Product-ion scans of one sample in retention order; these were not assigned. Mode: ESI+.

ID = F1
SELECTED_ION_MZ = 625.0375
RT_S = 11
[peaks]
331.9532,1.39 | 393.9703,2.30 | 413.9772,1.52 | 415.9734,1.37 | 455.9875,1.95
475.9938,2.36 | 477.9897,3.94 | 540.0061,10.86 | 541.0087,1.53 | 558.0156,3.58
622.0286,100.00 | 623.0311,17.49

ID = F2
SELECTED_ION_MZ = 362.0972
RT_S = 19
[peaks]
85.0288,2.58 | 97.0289,2.42 | 101.0232,1.13 | 127.0392,10.47 | 145.0490,4.20
146.0223,1.14 | 158.9962,3.10 | 170.9959,2.02 | 182.0334,1.81 | 182.9958,1.77
185.0424,28.12 | 189.0068,1.07 | 191.0392,2.54 | 200.0434,2.64 | 201.0068,2.26
203.0526,100.00 | 204.0569,2.58 | 219.0173,2.31 | 243.0159,1.74 | 261.0284,5.63
279.0380,1.58

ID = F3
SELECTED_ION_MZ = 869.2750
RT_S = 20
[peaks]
145.0479,1.33 | 163.0617,1.01 | 182.0807,2.04 | 183.0820,1.43 | 185.0419,1.95
203.0533,3.78 | 281.0686,1.57 | 347.0947,1.17 | 353.0911,3.92 | 365.1054,62.55
366.1092,11.96 | 367.1115,2.04 | 439.0275,1.01 | 524.1486,1.84 | 527.1575,100.00
528.1613,23.50 | 529.1614,4.04 | 867.2369,2.57

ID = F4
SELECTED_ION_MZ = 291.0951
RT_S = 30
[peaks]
88.0399,5.23 | 97.0292,10.09 | 98.0974,14.69 | 99.0424,5.04 | 110.0621,6.93
112.0366,8.20 | 127.0385,13.24 | 132.1004,6.74 | 143.0554,8.83 | 161.0691,14.44
164.1055,10.15 | 168.1082,6.81 | 201.0072,8.14 | 201.1024,13.75 | 210.1143,9.33
212.1278,35.13 | 230.1382,87.45 | 247.1046,8.01 | 248.1480,5.86 | 258.1337,39.04
276.1483,5.04 | 291.0979,100.00

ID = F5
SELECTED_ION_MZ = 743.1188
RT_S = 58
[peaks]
105.0694,16.35 | 122.0975,20.45 | 540.0048,2.83 | 558.0091,2.50 | 622.0292,100.00
623.0353,18.46 | 705.9872,2.75

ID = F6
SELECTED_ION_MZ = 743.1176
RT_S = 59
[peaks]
105.0709,12.94 | 106.0734,2.59 | 122.0969,18.14 | 123.0991,2.73 | 540.0059,5.47
558.0079,2.04 | 622.0291,100.00 | 623.0326,10.83 | 624.0561,1.96 | 705.9861,1.61

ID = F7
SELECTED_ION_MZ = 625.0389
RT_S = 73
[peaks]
331.9532,1.36 | 393.9701,2.26 | 413.9779,1.53 | 415.9730,1.40 | 455.9882,1.84
475.9938,2.46 | 477.9899,3.63 | 540.0056,10.19 | 541.0083,1.47 | 558.0156,3.31
622.0286,100.00 | 623.0311,17.55

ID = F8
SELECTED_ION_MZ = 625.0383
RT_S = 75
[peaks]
331.9528,1.19 | 393.9707,2.10 | 413.9763,1.44 | 415.9729,1.65 | 455.9879,2.18
475.9946,2.19 | 477.9894,4.58 | 540.0060,11.71 | 541.0089,1.69 | 558.0166,3.67
622.0288,100.00 | 623.0321,17.54

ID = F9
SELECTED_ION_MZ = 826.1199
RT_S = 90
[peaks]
188.0712,24.23 | 189.0754,5.21 | 203.0504,5.06 | 204.0608,7.99 | 205.0942,11.58
540.0145,4.65 | 622.0291,100.00 | 623.0322,20.89 | 644.0076,17.10 | 645.0097,4.15

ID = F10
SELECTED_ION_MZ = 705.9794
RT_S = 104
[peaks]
602.0226,30.08 | 622.0309,5.24 | 644.0122,100.00 | 645.0117,18.25 | 705.9774,13.34

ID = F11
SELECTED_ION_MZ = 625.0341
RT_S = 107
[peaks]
331.9537,1.02 | 393.9713,2.12 | 413.9767,1.49 | 415.9705,1.35 | 455.9862,2.35
475.9938,2.51 | 477.9885,4.25 | 540.0060,10.81 | 541.0108,1.63 | 558.0156,3.87
622.0284,100.00 | 623.0314,18.44

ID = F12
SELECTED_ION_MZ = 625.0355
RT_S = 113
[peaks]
331.9542,1.36 | 393.9698,2.38 | 413.9783,1.69 | 415.9726,1.49 | 455.9865,2.49
475.9944,2.27 | 477.9893,4.69 | 540.0061,11.29 | 541.0095,1.47 | 558.0176,3.70
622.0292,100.00 | 623.0320,17.37

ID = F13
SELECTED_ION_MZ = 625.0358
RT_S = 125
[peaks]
331.9530,1.22 | 393.9710,2.26 | 413.9780,1.46 | 415.9729,1.58 | 455.9875,2.20
475.9939,2.58 | 477.9888,4.08 | 540.0060,11.16 | 541.0090,1.51 | 558.0169,3.56
622.0288,100.00 | 623.0316,17.69

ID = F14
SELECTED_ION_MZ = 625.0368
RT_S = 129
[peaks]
331.9533,1.14 | 393.9699,2.22 | 413.9787,1.48 | 415.9724,1.79 | 455.9880,2.25
475.9931,2.66 | 477.9894,4.41 | 540.0064,10.70 | 541.0085,1.58 | 558.0161,3.26
622.0287,100.00 | 623.0314,17.99

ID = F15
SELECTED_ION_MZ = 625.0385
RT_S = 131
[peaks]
331.9540,1.14 | 393.9692,2.15 | 413.9765,1.73 | 415.9734,1.22 | 455.9886,2.34
475.9937,2.42 | 477.9897,4.60 | 540.0062,11.04 | 541.0079,1.55 | 558.0159,3.77
622.0284,100.00 | 623.0314,18.25

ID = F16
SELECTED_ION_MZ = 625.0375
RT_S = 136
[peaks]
331.9541,1.33 | 351.9592,1.00 | 393.9716,2.73 | 413.9771,1.80 | 415.9729,1.61
455.9877,2.19 | 475.9933,2.92 | 477.9904,4.37 | 540.0062,12.34 | 541.0088,1.53
558.0164,3.81 | 622.0291,100.00 | 623.0315,18.73

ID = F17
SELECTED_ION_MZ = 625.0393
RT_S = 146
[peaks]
331.9538,1.08 | 351.9601,1.02 | 393.9712,2.61 | 413.9781,1.21 | 415.9724,1.38
455.9883,2.20 | 475.9962,2.44 | 477.9893,3.95 | 540.0066,11.25 | 541.0081,1.52
558.0170,3.93 | 622.0286,100.00 | 623.0316,17.99

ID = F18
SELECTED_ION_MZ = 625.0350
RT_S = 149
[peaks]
331.9545,1.10 | 393.9709,2.39 | 413.9778,1.51 | 415.9732,1.74 | 455.9875,2.19
475.9942,2.52 | 477.9897,4.86 | 540.0060,11.40 | 541.0082,1.56 | 558.0176,3.85
622.0290,100.00 | 623.0317,18.29

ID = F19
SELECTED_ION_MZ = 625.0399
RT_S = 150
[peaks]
331.9546,1.43 | 393.9716,2.81 | 413.9771,1.65 | 415.9709,1.45 | 455.9873,2.33
475.9926,2.45 | 477.9898,4.26 | 540.0060,11.08 | 541.0101,1.49 | 558.0168,3.52
622.0289,100.00 | 623.0320,17.92

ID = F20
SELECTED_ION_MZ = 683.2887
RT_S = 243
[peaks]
97.0292,20.50 | 106.0289,2.73 | 124.0379,3.36 | 127.0390,2.13 | 219.1104,1.39
220.0598,14.14 | 221.0662,1.37 | 238.0719,9.94 | 317.0862,18.44 | 318.0902,2.91
356.8591,1.59 | 376.1389,2.14 | 382.1103,1.39 | 389.1928,11.38 | 544.1639,7.27
545.1783,1.66 | 622.0358,2.49 | 683.2888,100.00

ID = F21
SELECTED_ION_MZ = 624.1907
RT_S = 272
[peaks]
331.9541,1.23 | 393.9704,2.42 | 413.9763,1.59 | 415.9726,1.26 | 455.9886,2.17
475.9948,2.17 | 477.9893,4.18 | 540.0056,11.00 | 541.0083,1.39 | 558.0158,3.38
622.0286,100.00

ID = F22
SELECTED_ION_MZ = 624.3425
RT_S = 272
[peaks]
289.9439,1.17 | 331.9535,1.74 | 351.9601,1.07 | 393.9709,3.26 | 413.9770,1.99
415.9735,1.77 | 455.9878,2.39 | 457.9837,1.06 | 475.9936,2.87 | 477.9895,4.73
540.0066,12.34 | 541.0097,1.68 | 558.0160,4.18 | 622.0290,100.00

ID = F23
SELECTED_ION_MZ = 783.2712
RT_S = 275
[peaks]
97.0301,2.94 | 145.0536,4.90 | 167.0354,3.48 | 175.0390,10.24 | 207.0650,100.00
208.0678,14.42 | 209.0696,3.51 | 253.1031,4.62 | 275.0934,3.60 | 333.0684,3.12
457.9534,2.28

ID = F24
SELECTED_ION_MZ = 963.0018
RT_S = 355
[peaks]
104.1060,8.84 | 137.0188,8.50 | 331.1006,11.30 | 415.1193,11.97 | 445.1317,9.62
507.1345,100.00 | 508.1298,18.91 | 523.0997,10.29

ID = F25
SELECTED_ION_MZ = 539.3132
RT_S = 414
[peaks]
86.0971,4.50 | 104.1073,33.64 | 105.1090,1.23 | 146.9815,18.10 | 176.9936,1.40
184.0739,2.68 | 319.1975,2.30 | 337.2077,1.94 | 337.2749,12.28 | 338.2798,2.98
359.2544,1.03 | 439.2209,2.19 | 455.1835,1.08 | 473.1958,3.20 | 483.2486,100.00
484.2509,12.99 | 502.3300,4.10 | 509.7745,1.03 | 539.3114,1.76

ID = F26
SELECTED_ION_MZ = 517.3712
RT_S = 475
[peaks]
184.0756,10.06 | 343.2227,3.76 | 449.1910,3.37 | 517.3705,100.00

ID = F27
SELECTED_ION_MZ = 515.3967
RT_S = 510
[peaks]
85.1013,5.56 | 112.0283,25.95 | 131.0027,19.43 | 149.0114,11.61 | 223.0489,30.15
231.1428,64.01 | 240.1496,6.53 | 256.2612,6.00 | 283.2610,7.24 | 295.1954,25.12
313.2059,25.90 | 313.2720,6.32 | 314.2099,9.20 | 331.2173,35.72 | 332.2194,5.45
350.2580,100.00 | 350.7585,61.28 | 351.2614,12.77 | 387.2409,33.94 | 388.2479,7.00
405.2526,15.00 | 512.5013,5.64

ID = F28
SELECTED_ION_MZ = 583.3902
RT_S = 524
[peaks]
558.0130,6.47 | 581.2740,5.52 | 583.3918,100.00

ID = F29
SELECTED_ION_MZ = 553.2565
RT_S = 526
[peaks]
137.0575,4.71 | 298.3495,5.78 | 419.1769,4.42 | 550.6269,100.00 | 551.6313,43.31
553.2593,82.08

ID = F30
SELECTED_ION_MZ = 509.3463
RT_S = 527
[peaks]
256.2647,20.36 | 283.2653,12.29 | 509.3448,100.00

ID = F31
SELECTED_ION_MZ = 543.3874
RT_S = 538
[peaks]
256.2628,12.93 | 283.2641,4.66 | 284.2979,13.85 | 311.2944,22.47 | 540.5355,27.29
541.3739,4.43 | 541.5288,5.06 | 543.3871,100.00

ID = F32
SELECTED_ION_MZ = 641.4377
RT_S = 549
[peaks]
153.0049,5.25 | 244.8445,4.44 | 283.2603,13.42 | 311.2911,5.16 | 638.6053,4.25
641.4324,100.00

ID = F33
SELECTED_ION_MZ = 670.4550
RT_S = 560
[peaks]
157.1209,4.56 | 312.2963,7.93 | 346.7899,4.33 | 385.2309,6.53 | 668.4224,4.50
670.4601,100.00

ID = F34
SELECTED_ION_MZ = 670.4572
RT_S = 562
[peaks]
237.1073,2.70 | 312.2968,2.29 | 531.3682,3.82 | 635.8957,2.56 | 667.6501,3.09
670.4552,100.00

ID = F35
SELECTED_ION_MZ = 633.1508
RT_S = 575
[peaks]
223.0647,3.43 | 224.0635,1.98 | 225.0602,2.63 | 242.8502,1.37 | 268.9962,1.90
282.0503,1.41 | 285.0129,1.99 | 286.0123,2.04 | 287.0094,1.51 | 299.0633,1.64
301.0621,1.58 | 355.0728,3.89 | 356.0721,2.31 | 357.0658,9.73 | 360.0342,1.53
361.0231,1.99 | 373.0204,1.44 | 373.1017,3.08 | 630.0741,3.87 | 630.4091,2.29
630.7593,1.80 | 633.1508,100.00

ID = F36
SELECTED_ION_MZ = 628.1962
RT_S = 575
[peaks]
73.0472,14.21 | 149.0450,8.66 | 167.0551,7.19 | 223.0649,58.64 | 224.0646,12.19
225.0412,18.88 | 266.9998,21.91 | 281.0515,25.98 | 285.0093,31.37 | 286.0103,10.55
299.0629,43.87 | 300.0641,10.60 | 341.0233,10.85 | 355.0686,100.00 | 356.0722,40.41
357.0676,16.94 | 359.0291,19.43 | 371.1022,16.48 | 372.1002,7.57 | 373.0962,7.78
430.0845,6.73 | 625.0416,10.81

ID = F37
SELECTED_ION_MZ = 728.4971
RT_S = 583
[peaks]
137.1040,3.84 | 184.0712,3.01 | 342.7724,3.46 | 389.2486,2.89 | 685.4305,15.41
686.4383,5.71 | 728.4999,100.00

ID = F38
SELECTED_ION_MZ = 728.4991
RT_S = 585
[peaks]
107.9650,1.85 | 184.0735,3.81 | 204.0284,1.63 | 284.8244,1.97 | 313.2006,1.57
393.2985,2.00 | 685.4396,9.72 | 686.4535,4.15 | 687.4453,1.59 | 728.4970,100.00

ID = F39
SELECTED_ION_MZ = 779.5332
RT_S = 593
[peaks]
109.1010,4.08 | 184.0732,55.08 | 184.8913,5.48 | 284.8130,7.18 | 457.2313,6.82
776.1725,13.65 | 776.5074,10.60 | 776.8429,8.17 | 779.5297,100.00

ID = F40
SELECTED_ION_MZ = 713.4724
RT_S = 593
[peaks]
184.0808,4.58 | 190.9021,4.58 | 284.8126,8.00 | 306.2820,10.90 | 575.5074,5.48
713.4716,100.00

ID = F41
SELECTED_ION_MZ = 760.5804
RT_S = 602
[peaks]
124.9982,3.18 | 184.0727,100.00 | 185.0760,7.97 | 575.4985,3.15 | 757.0123,16.52
757.5162,54.39 | 758.0168,50.73 | 758.5207,22.77 | 759.0170,8.49 | 760.5733,10.55

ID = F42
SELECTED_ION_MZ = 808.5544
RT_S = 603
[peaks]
146.9815,13.04 | 184.0728,32.01 | 185.0779,4.91 | 284.8078,6.65 | 627.5361,5.12
628.5323,4.69 | 805.5522,13.35 | 806.5543,6.76 | 808.5472,100.00

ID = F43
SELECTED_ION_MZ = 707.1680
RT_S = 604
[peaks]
73.0458,1.68 | 223.0617,2.57 | 225.0589,1.49 | 284.8139,0.91 | 285.0078,1.83
299.0620,2.08 | 301.0619,1.37 | 302.0562,0.86 | 342.0177,0.90 | 343.0172,1.32
355.0710,1.94 | 356.0683,2.68 | 357.0654,2.70 | 358.0729,1.07 | 361.0261,1.54
371.1016,1.66 | 373.0941,0.79 | 431.0856,1.54 | 432.0941,0.80 | 703.8077,1.43
705.4602,0.91 | 707.1664,100.00

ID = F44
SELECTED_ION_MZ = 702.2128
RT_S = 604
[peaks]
73.0469,8.26 | 207.0339,7.92 | 223.0626,48.78 | 224.0638,8.80 | 225.0478,11.87
266.9984,11.30 | 281.0492,20.42 | 285.0081,27.27 | 286.0052,10.10 | 299.0609,31.93
300.0629,11.04 | 341.0185,19.90 | 342.0175,8.09 | 355.0684,100.00 | 356.0694,33.74
357.0639,17.55 | 359.0266,23.03 | 371.1004,23.34 | 372.1000,11.33 | 429.0852,25.07
430.0887,9.30 | 603.5373,8.03

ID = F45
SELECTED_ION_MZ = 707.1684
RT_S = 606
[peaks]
121.1024,2.62 | 184.8873,2.49 | 203.0564,3.10 | 223.0634,4.39 | 225.0413,3.10
267.0052,2.52 | 268.9953,3.10 | 299.0652,3.39 | 300.0620,2.94 | 301.0562,3.78
355.0728,4.20 | 357.0680,9.95 | 373.1006,3.07 | 703.7872,2.58 | 704.1377,3.59
704.5555,2.55 | 705.4554,2.46 | 707.1661,100.00

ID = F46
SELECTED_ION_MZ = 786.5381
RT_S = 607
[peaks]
86.0946,1.11 | 124.9997,2.06 | 184.0726,100.00 | 185.0764,5.32 | 186.0796,1.60
284.8113,2.95 | 786.5362,56.98

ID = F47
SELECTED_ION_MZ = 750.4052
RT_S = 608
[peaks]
184.0773,3.95 | 284.8129,4.39 | 285.8112,3.40 | 308.2895,3.56 | 575.5024,3.24
577.5142,4.51 | 653.3253,4.31 | 709.3816,100.00 | 710.3812,55.96 | 711.3760,68.12
712.3819,17.20 | 748.5093,3.24

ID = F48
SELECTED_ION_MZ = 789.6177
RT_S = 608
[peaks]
86.0967,1.35 | 184.0725,100.00 | 185.0745,5.31 | 186.0755,1.34 | 284.8118,3.45
603.5397,1.46 | 605.5464,1.53 | 786.0323,2.69 | 786.5381,53.08 | 787.0383,52.00
787.5407,25.44 | 788.0415,11.11 | 789.6149,3.17

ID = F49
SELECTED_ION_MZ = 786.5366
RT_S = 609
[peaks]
124.9975,1.27 | 184.0723,100.00 | 185.0762,5.39 | 284.8137,3.56 | 605.5499,1.17
786.5352,64.94

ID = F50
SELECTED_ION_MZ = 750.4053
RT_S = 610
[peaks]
80.9500,3.31 | 184.0731,2.34 | 441.2934,4.36 | 653.3171,3.37 | 693.3475,3.31
709.3751,100.00 | 710.3809,51.76 | 711.3783,53.96 | 712.3805,21.09 | 713.3774,3.97

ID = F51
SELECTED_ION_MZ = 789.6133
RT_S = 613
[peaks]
124.9995,2.49 | 184.0727,100.00 | 185.0766,3.82 | 186.0764,1.04 | 190.9005,1.60
284.8155,3.66 | 605.5529,1.54 | 606.5572,1.81 | 785.5148,1.17 | 786.0320,3.06
786.5361,26.66 | 787.0366,23.66 | 787.5414,7.71 | 788.0332,2.73 | 789.6215,3.61

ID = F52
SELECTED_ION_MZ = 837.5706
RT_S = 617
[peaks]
146.9815,5.58 | 184.0717,12.04 | 284.8169,4.37 | 342.7762,3.98 | 653.5392,5.48
777.5323,7.53 | 778.6017,4.42 | 837.5682,100.00

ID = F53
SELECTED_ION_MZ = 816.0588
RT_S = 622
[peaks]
184.0722,94.52 | 185.0770,4.03 | 186.0775,2.51 | 629.5444,1.55 | 631.5598,2.99
814.3821,1.64 | 814.5494,15.38 | 816.0587,100.00

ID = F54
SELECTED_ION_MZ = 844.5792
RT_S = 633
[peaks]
175.1351,1.81 | 184.0743,3.67 | 342.7718,2.39 | 437.1903,1.95 | 446.7138,2.13
563.3687,1.81 | 783.1733,3.76 | 844.5777,100.00

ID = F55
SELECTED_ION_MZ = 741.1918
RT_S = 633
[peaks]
73.0458,15.36 | 147.0651,24.12 | 149.0447,37.30 | 167.0551,24.29 | 221.0844,15.93
225.0414,16.39 | 239.0947,17.69 | 281.0504,67.53 | 282.0512,15.04 | 283.0464,14.90
285.0084,8.81 | 299.0601,100.00 | 300.0605,20.94 | 341.0165,30.30 | 344.9759,15.84
355.0686,29.15 | 359.0276,52.20 | 360.0264,13.49 | 415.0359,35.08 | 416.0344,11.98
417.0317,11.57 | 429.0893,17.54

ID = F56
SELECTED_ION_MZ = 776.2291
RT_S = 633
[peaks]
149.0448,10.38 | 223.0632,31.91 | 224.0608,8.18 | 225.0414,7.15 | 266.9969,15.56
281.0506,27.95 | 285.0084,25.17 | 299.0620,37.16 | 300.0599,7.82 | 341.0165,16.13
355.0697,100.00 | 356.0675,31.74 | 357.0662,21.23 | 359.0280,30.76 | 360.0317,7.59
371.1002,35.94 | 372.1005,11.50 | 373.0957,9.34 | 415.0329,8.23 | 429.0857,28.10
430.0874,13.65 | 445.1152,8.15

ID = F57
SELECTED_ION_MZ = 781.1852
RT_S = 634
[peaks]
184.0721,9.16 | 223.0620,4.39 | 225.0587,3.75 | 281.0533,3.33 | 283.0509,3.21
285.0063,5.36 | 287.0080,3.78 | 299.0600,5.29 | 300.0568,2.60 | 301.0616,4.27
342.0175,3.19 | 343.0156,2.71 | 355.0683,8.14 | 356.0686,12.49 | 357.0663,10.95
359.0247,4.97 | 360.0253,3.14 | 361.0291,2.51 | 371.0976,3.71 | 373.1020,4.35
430.0891,2.96 | 781.1843,100.00

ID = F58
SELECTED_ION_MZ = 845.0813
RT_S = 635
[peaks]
190.8974,2.38 | 563.3756,3.57 | 659.5482,2.98 | 843.5656,9.46 | 845.0801,100.00

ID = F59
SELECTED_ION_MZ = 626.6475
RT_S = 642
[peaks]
190.8993,1.72 | 292.9257,1.72 | 331.9540,2.19 | 394.9745,3.41 | 413.9780,2.15
414.9811,1.81 | 415.9814,1.78 | 455.9867,1.95 | 456.9911,3.23 | 476.9897,2.78
477.9947,3.55 | 478.9951,2.73 | 479.9962,2.32 | 540.0018,4.37 | 541.0077,12.19
542.0090,6.64 | 559.0164,2.54 | 560.0314,2.56 | 622.0226,2.72 | 623.0294,100.00
624.0316,62.01 | 625.0308,7.49

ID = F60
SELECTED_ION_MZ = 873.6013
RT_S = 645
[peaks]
190.9040,7.14 | 447.2888,4.83 | 873.5990,100.00

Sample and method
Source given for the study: food metagenome
Instrument: maXis
Preparation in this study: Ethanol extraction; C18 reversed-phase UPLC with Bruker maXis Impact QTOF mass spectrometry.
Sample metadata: method: C18 RP-UPLC, Bruker maXis Impact QTOF; extract: ethanol; material: food
Dataset: ONR - Human Diet - QTOF
